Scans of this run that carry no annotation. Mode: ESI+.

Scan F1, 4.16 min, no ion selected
| 150.1000 | 90 |
| 156.1000 | 27 |
| 194.0000 | 73 |
| 208.0000 | 100 |

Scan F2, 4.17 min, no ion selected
| 150.1000 | 81 |
| 156.1000 | 19 |
| 194.0000 | 100 |
| 208.0000 | 71 |

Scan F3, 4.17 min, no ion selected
| 150.1000 | 100 |
| 156.1000 | 36 |
| 194.0000 | 43 |
| 208.0000 | 38 |

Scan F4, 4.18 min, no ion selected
| 150.1000 | 100 |
| 156.1000 | 30 |
| 194.0000 | 94 |
| 208.0000 | 68 |

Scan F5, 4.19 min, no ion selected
| 150.1000 | 100 |
| 156.1000 | 24 |
| 194.0000 | 84 |
| 208.0000 | 46 |

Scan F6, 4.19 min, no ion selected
| 150.1000 | 100 |
| 156.1000 | 22 |
| 194.0000 | 55 |
| 208.0000 | 9 |

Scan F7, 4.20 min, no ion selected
| 150.1000 | 100 |
| 156.1000 | 20 |
| 194.0000 | 55 |
| 208.0000 | 69 |

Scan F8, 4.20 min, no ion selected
| 150.1000 | 100 |
| 156.1000 | 9 |
| 194.0000 | 23 |
| 208.0000 | 70 |

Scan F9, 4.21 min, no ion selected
| 150.1000 | 100 |
| 194.0000 | 27 |
| 208.0000 | 51 |

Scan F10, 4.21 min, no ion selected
| 150.1000 | 100 |
| 156.1000 | 8 |
| 194.0000 | 34 |
| 208.0000 | 29 |

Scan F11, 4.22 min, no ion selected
| 150.1000 | 100 |
| 156.1000 | 14 |
| 194.0000 | 40 |
| 208.0000 | 56 |

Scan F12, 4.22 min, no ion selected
| 150.1000 | 100 |
| 156.1000 | 18 |
| 194.0000 | 38 |
| 208.0000 | 16 |

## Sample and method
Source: Mus musculus
Mass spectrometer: Waters Xevo-TQ-S
This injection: treatment: vehicle control; material: Liver; dose: 0.0 microgram per kilogram; method: ion-pair reversed phase LC-MS/MS, Xevo TQ-S; time: 28 days
Title: Prj171 Mm TCDD RDDR-28D Male
